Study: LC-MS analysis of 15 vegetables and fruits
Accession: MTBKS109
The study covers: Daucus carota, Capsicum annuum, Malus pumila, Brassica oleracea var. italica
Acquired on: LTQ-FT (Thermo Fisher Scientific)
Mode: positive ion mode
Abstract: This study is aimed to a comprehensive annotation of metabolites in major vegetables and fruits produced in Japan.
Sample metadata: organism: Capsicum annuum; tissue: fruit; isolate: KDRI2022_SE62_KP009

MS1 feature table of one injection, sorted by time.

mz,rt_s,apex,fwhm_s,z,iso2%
574.318,5432,1.9e4,55,1,-
654.407,5432,1.1e4,15,-,-
991.671,5436,9.5e4,33,1,15
808.624,5436,1.7e4,49,1,-
843.095,5439,1.5e4,155,-,-
677.020,5443,2.7e4,295,-,-
675.748,5443,2.3e4,228,-,-
673.220,5443,2.2e4,270,-,-
750.204,5443,2.0e4,50,-,-
747.087,5443,1.5e4,275,-,-
964.823,5443,1.4e4,140,-,-
612.645,5447,1.6e4,96,-,-
674.482,5447,1.2e4,500,-,-
614.056,5451,1.4e4,71,-,-
700.448,5462,3.3e4,19,1,-
705.404,5462,1.8e4,19,-,-
721.374,5462,1.3e4,23,-,-
759.446,5466,1.9e4,96,1,-
282.279,5478,6.9e4,30,1,-
522.355,5478,5.3e4,45,1,-
300.289,5478,2.3e4,30,-,-
612.646,5481,1.3e4,23,-,-
437.373,5481,1.1e4,22,-,-
589.463,5484,1.9e4,22,1,-
277.180,5484,1.5e4,22,-,-
654.407,5492,2.2e4,22,1,-
373.257,5492,1.1e4,28,-,-
331.284,5503,1.6e4,28,-,-
531.292,5505,2.5e4,28,1,-
510.363,5508,3.9e4,24,1,-
515.318,5508,2.6e4,28,1,-
812.459,5517,1.5e4,92,1,-
663.454,5520,1.7e4,495,-,-
750.203,5520,1.4e4,70,-,-
282.279,5527,6.2e4,30,1,-
654.408,5530,1.7e4,26,-,-
487.297,5530,1.2e4,95,-,-
300.289,5532,2.6e4,30,-,-
354.318,5532,1.3e4,547,-,-
612.645,5535,1.3e4,78,-,-
425.289,5539,2.7e4,88,1,-
536.266,5554,1.6e4,19,-,-
522.250,5554,1.5e4,19,-,-
505.224,5554,1.3e4,19,-,-
675.750,5572,1.6e4,51,-,-
748.641,5589,1.1e4,38,-,-
854.583,5597,1.4e4,37,-,-
536.378,5607,1.6e4,22,1,-
557.308,5607,1.1e4,22,1,-
541.337,5610,1.1e4,21,-,-
776.474,5613,1.2e4,26,1,-
810.556,5616,1.4e4,39,1,-
708.419,5621,1.4e4,26,1,-
680.423,5631,5.4e4,24,1,9
399.274,5631,2.7e4,26,1,-
701.350,5631,2.3e4,26,1,-
677.020,5631,2.2e4,103,-,-
685.377,5631,2.1e4,26,-,-
743.451,5631,1.6e4,24,1,-
766.530,5633,1.9e4,38,-,-
750.204,5636,1.4e4,83,-,-
635.429,5645,1.8e4,49,-,-
1024.547,5648,1.3e4,213,-,-
722.505,5663,2.2e4,39,-,-
522.356,5678,9.1e4,73,1,6
678.478,5684,2.5e4,34,1,42
653.521,5687,1.2e4,109,-,-
387.274,5690,9.0e4,23,1,-
689.352,5694,7.0e4,23,1,15
673.377,5694,6.6e4,27,1,8
634.459,5700,1.9e4,37,-,-
381.243,5704,1.2e4,30,1,-
694.497,5707,1.2e4,388,-,-
647.543,5711,8.1e4,23,1,12
335.258,5711,2.9e4,23,1,-
661.521,5711,2.9e4,23,1,-
261.221,5711,1.9e4,26,-,-
759.447,5715,1.5e4,23,1,-
617.421,5718,2.6e4,43,1,-
677.021,5718,2.2e4,168,-,-
747.087,5718,1.5e4,111,-,-
635.425,5718,1.4e4,50,1,-
590.426,5727,1.7e4,38,1,-
283.263,5740,2.1e4,58,1,-
668.422,5753,2.9e4,19,1,-
689.350,5753,1.1e4,19,-,-
748.642,5762,1.2e4,124,-,-
964.824,5768,1.1e4,209,-,-
952.681,5782,1.1e4,29,-,-
353.268,5785,4.9e4,22,1,-
647.543,5785,4.0e4,22,1,9
673.220,5788,1.7e4,24,-,-
401.290,5795,2.3e4,100,-,-
322.144,5797,5.5e4,24,1,-
675.749,5809,1.7e4,91,-,-
843.095,5812,1.1e4,83,-,-
299.258,5819,1.2e4,39,-,-
864.625,5824,2.5e4,25,1,-
617.239,5834,1.3e4,39,-,-
964.822,5834,1.1e4,116,-,-
596.311,5836,2.7e4,69,1,-
579.283,5836,2.0e4,63,-,-
722.434,5845,2.9e4,45,-,-
820.601,5847,2.8e4,25,1,-
673.219,5859,1.6e4,54,-,-
685.204,5862,1.9e4,305,-,-
618.427,5862,1.6e4,21,-,-
601.425,5862,1.2e4,19,-,-
619.434,5862,1.2e4,26,-,-
667.179,5862,1.2e4,148,-,-
425.215,5865,1.5e4,20,-,-
327.271,5869,1.4e5,863,1,-
403.232,5869,8.0e4,20,1,-
776.574,5869,3.0e4,25,1,-
329.159,5869,2.0e4,20,-,-
361.222,5869,1.5e4,20,-,-
441.189,5869,1.2e4,17,-,-
487.301,5869,1.1e4,17,-,-
702.214,5872,1.6e4,72,1,-
694.405,5886,1.1e4,14,-,-
843.098,5886,1.1e4,17,-,-
732.547,5892,3.8e4,26,1,-
760.502,5892,1.4e4,18,-,-
324.290,5901,2.3e4,26,1,-
635.430,5905,1.6e4,45,1,-
686.203,5905,1.6e4,318,1,-
710.434,5908,5.9e4,22,1,10
731.364,5908,2.0e4,25,-,-
715.387,5908,1.6e4,24,1,-
612.645,5908,1.4e4,332,-,-
429.284,5908,1.3e4,22,-,-
489.228,5911,4.7e4,21,1,-
688.521,5911,4.6e4,26,1,-
520.270,5911,3.7e4,21,1,-
506.254,5911,1.5e4,21,-,-
599.409,5911,1.3e4,34,1,-
534.286,5911,1.3e4,21,-,-
698.218,5923,1.5e4,146,-,-
665.423,5931,1.3e4,29,-,-
962.244,5931,1.1e4,69,-,-
644.495,5935,5.2e4,25,1,-
684.203,5935,2.8e4,358,-,-
627.469,5935,1.4e4,25,-,-
682.438,5943,2.7e4,26,1,-
617.419,5948,3.5e4,84,-,-
482.324,5952,4.0e4,81,-,-
939.560,5952,1.2e4,33,-,-
614.483,5952,1.2e4,35,-,-
600.466,5956,4.4e4,27,-,-
633.414,5956,3.9e4,36,1,-
621.398,5956,1.2e4,23,-,-
748.641,5956,1.2e4,73,-,-
614.490,5956,1.1e4,49,-,-
583.447,5956,1.1e4,21,-,-
615.405,5961,9.7e4,44,1,-
614.233,5961,1.5e4,17,-,-
632.402,5961,1.2e4,41,-,-
631.402,5961,1.1e4,44,-,-
445.120,5965,3.3e4,29,1,27
618.424,5971,3.0e4,46,-,-
619.433,5971,2.1e4,23,-,-
612.643,5976,1.4e4,26,-,-
556.442,5980,3.9e4,28,1,-
546.597,5980,1.6e4,263,-,-
577.373,5980,1.5e4,32,-,-
570.459,5980,1.3e4,36,-,-
539.415,5980,1.2e4,24,-,-
282.279,5984,7.9e4,116,1,-
310.310,5984,1.7e4,83,-,-
938.565,5988,4.5e4,47,1,-
959.491,5992,2.2e4,51,1,-
675.749,5992,2.0e4,134,-,-
961.844,6002,1.5e5,22,1,34
337.274,6002,1.1e5,22,1,-
663.538,6002,6.5e4,27,1,-
263.237,6002,5.6e4,27,-,-
512.416,6002,3.3e4,27,-,-
727.538,6002,2.8e4,27,1,-
495.390,6002,1.8e4,21,-,-
401.290,6002,1.2e4,16,-,-
685.466,6009,2.0e4,34,-,-
741.432,6009,1.5e4,34,-,-
533.349,6009,1.3e4,22,-,-
328.285,6015,7.9e4,40,1,-
468.390,6015,5.0e4,14,-,-
482.405,6015,2.5e4,18,-,-
593.158,6015,2.1e4,141,-,-
328.321,6015,1.6e4,21,-,-
359.328,6015,1.4e4,40,-,-
627.199,6015,1.2e4,70,-,-
624.200,6023,7.3e4,107,1,45
720.505,6023,5.0e4,38,1,-
750.203,6023,2.7e4,148,-,-
407.337,6023,2.6e4,16,-,-
438.379,6023,2.6e4,20,-,-
594.158,6023,1.4e4,109,-,-
424.363,6027,3.4e4,16,-,-
638.215,6027,1.3e4,38,-,-
618.428,6031,1.3e5,15,-,-
619.433,6031,8.6e4,15,-,-
